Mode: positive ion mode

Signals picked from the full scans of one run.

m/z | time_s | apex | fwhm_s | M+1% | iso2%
424.038 | 56 | 9.1e1 | 2 | - | -
598.141 | 56 | 8.9e1 | 3 | - | -
337.086 | 56 | 8.8e1 | 2 | - | -
463.989 | 56 | 8.2e1 | 3 | - | -
1006.219 | 56 | 7.9e1 | 2 | - | -
738.143 | 56 | 7.4e1 | 3 | - | -
571.083 | 56 | 7.1e1 | 2 | - | -
133.059 | 56 | 6.5e1 | 4 | - | -
197.045 | 56 | 5.9e1 | 2 | - | -
744.071 | 56 | 5.7e1 | 3 | - | -
346.080 | 56 | 5.6e1 | 3 | - | -
189.037 | 56 | 5.4e1 | 5 | - | -
129.019 | 56 | 5.3e1 | 3 | - | -
449.168 | 56 | 4.7e1 | 4 | - | -
143.031 | 56 | 4.2e1 | 5 | - | -
351.064 | 56 | 3.5e1 | 4 | - | -
501.938 | 57 | 5.1e1 | 4 | - | -
335.063 | 57 | 3.4e1 | 6 | - | -
859.127 | 57 | 6.7e1 | 5 | - | -
397.035 | 57 | 5.1e1 | 5 | - | -
542.061 | 57 | 4.8e1 | 4 | - | -
396.032 | 57 | 3.9e1 | 4 | - | -
501.947 | 57 | 3.6e1 | 4 | - | -
517.004 | 58 | 9.7e1 | 5 | - | -
265.010 | 58 | 5.6e1 | 3 | - | -
277.027 | 59 | 9.8e1 | 7 | - | -
230.986 | 59 | 9.2e1 | 11 | - | -
460.192 | 59 | 5.5e1 | 5 | - | -
118.084 | 60 | 1.3e2 | 5 | - | -
277.024 | 60 | 9.6e1 | 4 | - | -
495.002 | 60 | 6.3e1 | 6 | - | -
435.947 | 62 | 1.6e2 | 11 | - | -
756.070 | 62 | 1.1e2 | 7 | 42 | 33
437.946 | 62 | 5.5e1 | 11 | - | -
131.034 | 62 | 3.6e1 | 17 | - | -
320.029 | 63 | 6.8e1 | 4 | - | -
304.040 | 65 | 4.2e1 | 6 | - | -
319.037 | 68 | 6.1e1 | 11 | - | -
334.997 | 68 | 4.3e1 | 10 | - | -
157.014 | 68 | 3.6e1 | 8 | - | -
397.985 | 68 | 4.7e1 | 5 | - | -
543.129 | 68 | 3.9e1 | 6 | - | -
320.035 | 69 | 6.1e1 | 18 | - | -
435.949 | 70 | 1.1e2 | 8 | 21 | -
663.077 | 70 | 3.6e1 | 3 | - | -
319.043 | 71 | 5.4e1 | 10 | - | -
705.071 | 71 | 1.1e2 | 8 | 35 | 31
304.037 | 71 | 6.2e1 | 5 | - | -
810.948 | 71 | 4.7e1 | 7 | 49 | 53
113.963 | 71 | 4.7e1 | 18 | - | -
360.032 | 72 | 5.1e1 | 7 | - | -
576.001 | 72 | 3.8e1 | 6 | - | -
721.041 | 72 | 3.5e1 | 7 | - | -
141.957 | 73 | 8.3e1 | 34 | - | -
589.989 | 73 | 5.1e1 | 4 | - | -
177.036 | 74 | 8.8e1 | 4 | - | -
141.015 | 74 | 7.4e1 | 5 | - | -
233.057 | 74 | 4.6e1 | 5 | - | -
639.111 | 74 | 5.5e1 | 7 | 28 | -
413.954 | 75 | 5.5e1 | 12 | - | -
810.947 | 75 | 3.7e1 | 5 | - | -
124.036 | 75 | 6.4e1 | 4 | - | -
382.033 | 78 | 1.3e2 | 2 | 18 | -
345.086 | 78 | 5.0e1 | 2 | - | -
119.034 | 78 | 4.2e1 | 13 | - | -
118.083 | 79 | 1.7e2 | 3 | 14 | -
130.085 | 79 | 9.9e1 | 2 | - | -
277.028 | 79 | 6.0e1 | 4 | - | -
115.038 | 79 | 3.8e1 | 4 | - | -
620.002 | 79 | 3.8e1 | 3 | - | -
310.085 | 80 | 1.4e2 | 13 | - | -
639.106 | 80 | 9.0e1 | 8 | - | -
1080.083 | 80 | 4.0e1 | 4 | - | -
677.066 | 80 | 7.9e1 | 19 | - | -
319.040 | 80 | 5.1e1 | 4 | - | -
340.074 | 80 | 5.1e1 | 14 | - | -
281.077 | 80 | 3.4e1 | 6 | - | -
693.026 | 81 | 7.1e1 | 7 | - | -
576.007 | 81 | 4.7e1 | 10 | 39 | -
1052.061 | 81 | 4.1e1 | 6 | - | -
128.950 | 81 | 3.3e1 | 12 | - | -
619.990 | 82 | 3.8e1 | 5 | - | -
119.033 | 82 | 4.0e1 | 5 | - | -
415.953 | 82 | 3.4e1 | 12 | - | -
158.962 | 84 | 4.2e1 | 14 | - | -
810.936 | 84 | 3.8e1 | 3 | - | -
133.030 | 86 | 1.1e2 | 6 | - | -
104.052 | 86 | 4.9e1 | 7 | - | -
1081.075 | 86 | 4.7e1 | 3 | - | -
667.116 | 86 | 7.4e1 | 9 | - | -
277.029 | 86 | 3.3e1 | 5 | - | -
291.060 | 87 | 3.4e1 | 8 | - | -
816.166 | 87 | 7.0e1 | 6 | - | -
478.023 | 87 | 4.7e1 | 3 | - | -
290.076 | 87 | 3.3e1 | 4 | - | -
162.019 | 88 | 1.3e2 | 8 | 9 | -
721.044 | 88 | 7.6e1 | 6 | - | -
290.081 | 88 | 3.8e1 | 5 | - | -
361.002 | 88 | 3.6e1 | 4 | - | -
233.057 | 88 | 1.7e2 | 7 | 12 | -
